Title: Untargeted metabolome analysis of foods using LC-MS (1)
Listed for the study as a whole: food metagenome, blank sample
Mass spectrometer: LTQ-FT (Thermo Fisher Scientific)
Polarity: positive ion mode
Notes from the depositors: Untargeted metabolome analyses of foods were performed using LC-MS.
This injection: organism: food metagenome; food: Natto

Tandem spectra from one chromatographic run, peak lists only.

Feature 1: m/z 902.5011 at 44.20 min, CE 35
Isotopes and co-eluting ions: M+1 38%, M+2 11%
strong (>30%): 704.415 577.383
medium (5-30%): 785.380 813.384 676.596 884.011
weak (<5%): 488.247

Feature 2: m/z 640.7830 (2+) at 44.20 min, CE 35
strong (>30%): 575.444 632.042
medium (5-30%): 1034.545 623.620 618.581 626.896 617.835 566.589 1149.561 518.046 576.844 567.684 622.548 1054.490 594.463 1132.532 1017.575 893.752

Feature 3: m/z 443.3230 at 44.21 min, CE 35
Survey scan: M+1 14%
strong (>30%): 434.096 330.233 420.883 426.469 326.112 314.812 349.152 425.234 311.287 321.721 228.196 415.409
medium (5-30%): 385.344 398.193 261.073 224.185 362.333 328.281

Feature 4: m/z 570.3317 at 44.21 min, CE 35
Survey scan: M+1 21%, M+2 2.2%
strong (>30%): 455.191 326.186
medium (5-30%): 456.205 211.035 427.247 327.225 448.308

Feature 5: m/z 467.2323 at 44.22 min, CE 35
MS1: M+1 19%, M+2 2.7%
strong (>30%): 262.147 261.210 450.143 319.129
medium (5-30%): 234.206 233.069 318.188 355.199 206.960 354.199 421.951 374.360

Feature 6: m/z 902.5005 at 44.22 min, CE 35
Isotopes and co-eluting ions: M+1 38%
strong (>30%): 577.293 704.347 884.363 813.433 785.650
medium (5-30%): 676.513 885.482 767.622 796.622 488.523 831.721 625.071 648.280 738.900 557.323 751.161 771.461 708.736

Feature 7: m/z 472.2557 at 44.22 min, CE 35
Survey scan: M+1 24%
strong (>30%): 229.187 455.345
medium (5-30%): 341.126 454.271 426.210 427.370
weak (<5%): 228.098

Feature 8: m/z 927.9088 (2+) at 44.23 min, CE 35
strong (>30%): 1755.791 1795.561 910.505 712.754 779.863 837.458 1004.572 633.791
medium (5-30%): 1134.888 544.658 698.239 1112.037 682.301 549.354 1380.685 781.691 1277.659 1030.990

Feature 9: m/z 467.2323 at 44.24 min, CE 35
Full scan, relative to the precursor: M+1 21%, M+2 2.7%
strong (>30%): 262.135 261.068
medium (5-30%): 319.272 234.092 233.091 450.423 318.182 449.777 355.147 207.171 422.282
weak (<5%): 354.195

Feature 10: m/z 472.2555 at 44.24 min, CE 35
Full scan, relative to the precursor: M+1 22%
strong (>30%): 229.200 455.352 454.243
medium (5-30%): 341.216 426.267 427.302 228.247

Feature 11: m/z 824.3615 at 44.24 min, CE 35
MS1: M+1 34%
strong (>30%): 806.432 454.192 601.142
medium (5-30%): 426.176 658.452 657.843 675.079 408.335 807.684 640.442
weak (<5%): 546.103 774.879 524.355 788.472

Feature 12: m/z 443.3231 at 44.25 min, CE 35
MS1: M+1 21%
strong (>30%): 425.179 213.034 325.995 310.246
medium (5-30%): 231.182 373.794 379.247 227.049 271.040 354.213 311.677 330.386 415.210 433.925 337.035 281.060 346.261 265.982

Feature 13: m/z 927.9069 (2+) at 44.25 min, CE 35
strong (>30%): 1836.437
medium (5-30%): 910.054 885.958 910.987 1828.594 857.162 905.771 774.186 797.694 853.572 884.661 906.631 641.513 473.247 1755.180 566.130 843.106 1266.293

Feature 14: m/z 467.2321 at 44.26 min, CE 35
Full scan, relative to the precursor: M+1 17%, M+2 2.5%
strong (>30%): 262.023 261.076
medium (5-30%): 234.171 450.250 233.072 319.250 318.257 355.188 207.024 421.978 374.217
weak (<5%): 354.095

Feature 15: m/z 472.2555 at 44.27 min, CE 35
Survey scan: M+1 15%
strong (>30%): 229.137 455.343
medium (5-30%): 454.213 341.313 426.283 427.405

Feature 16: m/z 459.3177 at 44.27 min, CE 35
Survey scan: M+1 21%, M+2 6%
strong (>30%): 233.266 360.058 314.345 423.397 413.422 243.209 449.952 445.871 296.250 245.227 361.897 284.050
medium (5-30%): 328.368 417.782 343.728 388.292 342.115 295.290

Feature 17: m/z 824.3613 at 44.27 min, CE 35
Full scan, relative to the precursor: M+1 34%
strong (>30%): 806.391 601.264 454.139
medium (5-30%): 426.160 658.343 583.247 573.213 789.521 640.443 807.188 341.172
weak (<5%): 408.172 453.522

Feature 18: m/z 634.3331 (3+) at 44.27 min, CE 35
strong (>30%): 720.436 559.066 785.477 591.342 836.771 592.013
medium (5-30%): 721.417 582.602 360.806 681.072 577.719 1116.619 541.431 833.478 742.573 1181.705 440.372 616.349

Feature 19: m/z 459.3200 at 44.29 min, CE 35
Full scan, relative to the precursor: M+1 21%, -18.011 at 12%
strong (>30%): 441.395 415.483
medium (5-30%): 378.926 423.322 352.380 330.297 332.904 226.816 360.029 331.178 285.254 266.082 215.201 345.360 356.210 390.213 346.255 431.733

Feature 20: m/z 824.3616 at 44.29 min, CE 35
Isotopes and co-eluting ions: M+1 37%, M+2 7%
strong (>30%): 806.430 601.186 454.270
medium (5-30%): 658.143 807.347 426.309 573.341 640.472 618.347 341.302 453.662 815.377 583.232 617.308
weak (<5%): 749.398 693.262 539.471 630.397

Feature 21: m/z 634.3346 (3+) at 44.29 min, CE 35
strong (>30%): 559.013 720.373 591.626 785.418
medium (5-30%): 836.561 360.759 721.354 786.485 837.180 582.618 742.440 1181.661 440.411 1892.311 1116.550 577.759 681.113 1053.625

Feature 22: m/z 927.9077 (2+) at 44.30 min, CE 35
strong (>30%): 1844.003 909.479 1839.573 1846.763
medium (5-30%): 1702.556 1810.553 732.609 883.452 910.752 861.542 868.664 1805.911 716.593 699.439 771.647 812.515 1097.275 791.510

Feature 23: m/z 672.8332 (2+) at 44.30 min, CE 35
strong (>30%): 628.289 1142.607
medium (5-30%): 614.327 571.952 654.472 619.385 649.351 762.461 891.440 696.506
weak (<5%): 795.463 583.316 454.362

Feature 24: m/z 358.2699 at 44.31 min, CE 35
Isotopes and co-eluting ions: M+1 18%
strong (>30%): 227.090
medium (5-30%): 199.168

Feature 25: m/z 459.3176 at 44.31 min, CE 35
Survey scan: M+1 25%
strong (>30%): 441.429 233.255
medium (5-30%): 328.144 423.186 227.147 241.286 215.093 418.807

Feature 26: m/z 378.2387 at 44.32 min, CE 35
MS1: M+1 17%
strong (>30%): 213.010 214.046
medium (5-30%): 186.149 185.171 248.074 262.260

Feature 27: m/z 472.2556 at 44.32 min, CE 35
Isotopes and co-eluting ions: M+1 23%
strong (>30%): 229.090 230.218 455.301 456.350
medium (5-30%): 342.122 427.242 454.260 341.177 426.278 428.334 245.149
weak (<5%): 358.008

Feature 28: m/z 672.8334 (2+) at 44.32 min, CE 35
strong (>30%): 628.344 1142.641 654.479 541.404
medium (5-30%): 614.308 663.654 788.044 571.948 696.452 608.181 655.470 605.360 555.233 525.348 562.991 553.307 507.230 916.017

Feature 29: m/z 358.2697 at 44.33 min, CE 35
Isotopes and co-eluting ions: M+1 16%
strong (>30%): 227.024
medium (5-30%): 199.121

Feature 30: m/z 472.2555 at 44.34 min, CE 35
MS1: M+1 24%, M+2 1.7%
strong (>30%): 229.136 455.243
medium (5-30%): 230.144 456.332 454.223 342.162 341.243 427.286
weak (<5%): 426.255

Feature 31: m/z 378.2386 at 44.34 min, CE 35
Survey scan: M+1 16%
strong (>30%): 213.014 214.031
medium (5-30%): 185.056 186.120
weak (<5%): 262.098

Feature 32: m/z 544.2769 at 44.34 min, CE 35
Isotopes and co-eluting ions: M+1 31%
strong (>30%): 302.172 526.247
medium (5-30%): 378.088 525.425 413.288 360.239 412.205 429.426 408.974
weak (<5%): 316.215

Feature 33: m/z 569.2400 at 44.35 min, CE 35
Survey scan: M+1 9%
strong (>30%): 364.136 316.124 334.164 234.999
medium (5-30%): 550.293 207.084 365.130 317.237 551.295 335.203 236.101

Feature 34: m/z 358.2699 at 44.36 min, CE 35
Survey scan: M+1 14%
strong (>30%): 227.030
medium (5-30%): 199.155

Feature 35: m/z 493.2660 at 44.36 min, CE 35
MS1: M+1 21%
strong (>30%): 376.174 265.099 475.177 331.181
medium (5-30%): 229.027 358.123

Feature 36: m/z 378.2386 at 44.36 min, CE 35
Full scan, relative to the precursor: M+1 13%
strong (>30%): 213.023 214.109
medium (5-30%): 185.055 186.155

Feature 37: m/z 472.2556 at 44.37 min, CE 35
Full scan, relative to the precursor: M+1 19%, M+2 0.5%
strong (>30%): 229.062 455.288
medium (5-30%): 230.190 456.352 454.301 342.230 341.192 427.317 426.265 428.372 245.130

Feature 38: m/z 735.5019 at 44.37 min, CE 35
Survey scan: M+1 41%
strong (>30%): 604.338 378.275 491.284 358.296 717.447 622.313
medium (5-30%): 569.802 588.364 489.280 718.444 227.085 699.253 213.090 563.977 586.413 554.437 716.354 700.750

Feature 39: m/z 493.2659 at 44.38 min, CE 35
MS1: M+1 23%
strong (>30%): 376.124 265.196 475.194 331.135
medium (5-30%): 229.033 358.110

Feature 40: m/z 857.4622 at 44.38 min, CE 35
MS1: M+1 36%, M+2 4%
strong (>30%): 613.301 595.300
medium (5-30%): 482.171 524.338 506.304 500.115 577.360 594.633 585.347
weak (<5%): 692.647 657.468

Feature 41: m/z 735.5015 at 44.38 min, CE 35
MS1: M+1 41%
strong (>30%): 604.449 378.272 717.476 491.345 358.246
medium (5-30%): 718.367 588.127 622.511 586.423 489.346 621.702 360.198 473.315 697.411 707.692 602.231 603.427 652.894

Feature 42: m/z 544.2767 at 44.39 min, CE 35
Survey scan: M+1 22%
strong (>30%): 302.170 526.249
medium (5-30%): 378.083 360.258 525.403 413.285 379.198
weak (<5%): 350.145

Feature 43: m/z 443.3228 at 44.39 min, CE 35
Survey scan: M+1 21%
strong (>30%): 231.124 425.192 310.284 312.222 311.284 400.165 343.125
medium (5-30%): 267.002 244.223 297.922 330.331 234.140 435.329 294.223 415.669 356.143 344.385 322.377

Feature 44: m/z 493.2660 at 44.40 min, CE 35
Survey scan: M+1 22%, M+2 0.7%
strong (>30%): 376.150 265.214 475.155 331.130
medium (5-30%): 229.038 358.112

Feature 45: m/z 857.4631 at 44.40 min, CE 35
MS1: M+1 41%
strong (>30%): 613.368 595.320
medium (5-30%): 482.289 524.360 500.079 567.463 585.289 506.406 577.364 722.282 752.331
weak (<5%): 559.166 725.451

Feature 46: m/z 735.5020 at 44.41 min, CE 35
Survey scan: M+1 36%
strong (>30%): 604.396 378.186 358.286 717.423 622.543
medium (5-30%): 491.221 618.077 691.665 588.364 670.587 720.556 227.130 699.179 620.505 636.375 648.948 689.570 723.429

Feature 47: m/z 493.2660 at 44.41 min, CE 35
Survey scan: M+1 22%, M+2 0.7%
strong (>30%): 377.137 265.159 266.228 376.207 476.163
medium (5-30%): 332.060 331.065 475.246 229.093 358.331
weak (<5%): 230.037 485.360 448.015

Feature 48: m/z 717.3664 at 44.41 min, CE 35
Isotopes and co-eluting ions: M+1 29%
strong (>30%): 586.174
medium (5-30%): 699.367 558.249 568.158 391.238 358.097 489.196 698.530 359.270

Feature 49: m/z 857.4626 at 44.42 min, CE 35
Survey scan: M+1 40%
strong (>30%): 613.298 595.286
medium (5-30%): 482.164 524.253 500.188 585.393 506.216 657.341
weak (<5%): 577.246 411.275 567.355

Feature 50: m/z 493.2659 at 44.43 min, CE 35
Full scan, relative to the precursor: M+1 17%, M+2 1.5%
strong (>30%): 265.126 266.156 376.075 377.197 476.144
medium (5-30%): 332.170 475.210 331.089 229.068 230.101 359.069

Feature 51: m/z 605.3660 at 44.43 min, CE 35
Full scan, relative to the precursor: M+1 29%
strong (>30%): 440.279 393.172 294.113 228.089 587.350 276.139
medium (5-30%): 277.166 312.050 588.194 213.199 586.511 412.169 570.444 376.208 341.298 559.484 489.301 327.176

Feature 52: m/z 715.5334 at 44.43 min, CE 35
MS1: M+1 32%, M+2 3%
strong (>30%): 358.288 697.257
medium (5-30%): 584.398 698.315 227.064 583.464 649.670 600.399 592.034 703.784 598.184 470.477 706.510 667.321 471.433 512.326 694.734 677.691

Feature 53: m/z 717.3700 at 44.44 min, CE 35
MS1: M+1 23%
strong (>30%): 586.229
medium (5-30%): 558.366 699.401 358.130 568.138 489.229 698.662 585.540 391.305 540.262 359.215 455.279
weak (<5%): 471.140

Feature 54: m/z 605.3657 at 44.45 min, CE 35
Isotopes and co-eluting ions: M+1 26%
strong (>30%): 440.314 393.376 294.219 587.368 228.054
medium (5-30%): 276.199 277.132 392.756 588.383 213.027 312.134 586.422 570.453 412.264 341.185 279.141 376.285 211.046

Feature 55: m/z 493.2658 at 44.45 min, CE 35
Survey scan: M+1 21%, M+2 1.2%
strong (>30%): 265.080 377.123 376.060 266.200 476.198
medium (5-30%): 332.207 331.064 475.258 229.048 230.116
weak (<5%): 358.013 201.146

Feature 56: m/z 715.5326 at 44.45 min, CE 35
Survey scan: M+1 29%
strong (>30%): 697.574 698.353 649.545 679.437 706.092 700.910 635.491 696.762 426.697 566.371 641.016 584.368 583.496 577.301 634.366 596.995 576.456
medium (5-30%): 654.477

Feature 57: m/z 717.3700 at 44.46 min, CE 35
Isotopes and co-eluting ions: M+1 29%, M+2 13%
strong (>30%): 586.261
medium (5-30%): 699.351 568.141 391.220 558.275 358.201 585.479 489.263 698.554 359.248 540.111
weak (<5%): 455.132

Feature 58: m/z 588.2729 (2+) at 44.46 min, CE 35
strong (>30%): 522.932 929.522 574.533
medium (5-30%): 1044.539 579.283 565.299 550.527 570.412 930.506 531.611 566.013 503.528 1045.592 1062.539 508.836 456.272 569.109 247.167

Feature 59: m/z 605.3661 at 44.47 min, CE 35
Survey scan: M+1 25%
strong (>30%): 440.241 393.198 294.188 228.075 587.400 276.176
medium (5-30%): 213.076 277.073 312.120 588.341 570.300 412.226 211.052 341.156 423.292
weak (<5%): 559.248 376.297 231.177

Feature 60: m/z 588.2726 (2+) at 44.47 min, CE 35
strong (>30%): 522.819 574.520 929.449 565.531 579.421 1044.556
medium (5-30%): 523.440 930.479 550.607 531.965 503.478 1045.567 570.322 465.370 931.386 569.413 949.446 1062.535

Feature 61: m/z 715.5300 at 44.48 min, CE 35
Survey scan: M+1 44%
strong (>30%): 697.374 706.082 649.452 682.961 678.622 371.364
medium (5-30%): 544.043 698.284 615.287 471.381 369.223 598.866 452.345 584.118 658.545 582.102 397.923 532.761

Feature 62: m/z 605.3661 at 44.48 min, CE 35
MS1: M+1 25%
strong (>30%): 440.215 393.186 294.130 276.157 228.119
medium (5-30%): 587.294 441.185 588.325 277.146 394.220 312.125 213.024 570.400 295.216 412.263
weak (<5%): 327.297 267.196 355.246

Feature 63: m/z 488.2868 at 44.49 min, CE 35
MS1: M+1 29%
strong (>30%): 276.113
medium (5-30%): 284.056 213.146 356.213 243.125 470.284 205.096 261.239 469.350
weak (<5%): 188.099 357.191

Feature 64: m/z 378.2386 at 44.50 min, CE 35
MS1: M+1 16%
strong (>30%): 213.092
medium (5-30%): 185.146
weak (<5%): 247.020

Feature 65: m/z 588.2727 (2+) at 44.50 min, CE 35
strong (>30%): 522.802 574.484 565.455 929.487 579.470 1044.465 523.467
medium (5-30%): 930.540 1045.466 531.684 509.020 503.492 550.506 570.270 456.600 1062.548 513.883 949.391

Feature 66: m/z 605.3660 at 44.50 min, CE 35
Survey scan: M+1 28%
strong (>30%): 440.265 393.242 294.151 276.153 228.092
medium (5-30%): 587.362 441.263 588.334 277.133 213.051 394.201 312.108 570.420 295.140 412.213 341.221 376.147 211.086

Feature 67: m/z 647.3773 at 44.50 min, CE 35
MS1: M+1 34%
strong (>30%): 364.215
medium (5-30%): 629.246 463.408 199.116
weak (<5%): 346.234

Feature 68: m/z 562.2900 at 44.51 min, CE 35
strong (>30%): 300.194 544.219 431.171
medium (5-30%): 303.154 526.292 413.315 416.176 360.158 447.356 168.917
weak (<5%): 414.256 316.319

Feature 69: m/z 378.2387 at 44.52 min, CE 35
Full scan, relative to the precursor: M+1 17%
strong (>30%): 213.059
medium (5-30%): 185.046 247.037

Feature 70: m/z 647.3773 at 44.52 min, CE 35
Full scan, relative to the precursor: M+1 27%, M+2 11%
strong (>30%): 364.306
medium (5-30%): 629.278 463.258 199.114

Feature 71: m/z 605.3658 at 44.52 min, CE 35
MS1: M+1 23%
strong (>30%): 440.240 393.206 294.152 276.166 228.032
medium (5-30%): 587.354 588.329 277.131 441.283 213.091 394.172 312.094 570.222 295.206 412.255 423.252
weak (<5%): 341.394 589.408

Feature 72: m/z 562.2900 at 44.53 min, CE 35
strong (>30%): 300.195 544.231 431.266
medium (5-30%): 413.214 526.261 416.172 168.993
weak (<5%): 303.027

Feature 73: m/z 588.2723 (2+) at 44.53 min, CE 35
strong (>30%): 522.931 929.473 574.570 579.330
medium (5-30%): 1044.506 565.555 580.027 930.564 1045.543 531.999 508.943 570.517 523.906 566.422 550.587 247.097 465.571 931.579

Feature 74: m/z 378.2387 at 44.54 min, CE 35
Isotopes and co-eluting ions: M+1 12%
strong (>30%): 213.002
medium (5-30%): 185.029 247.131
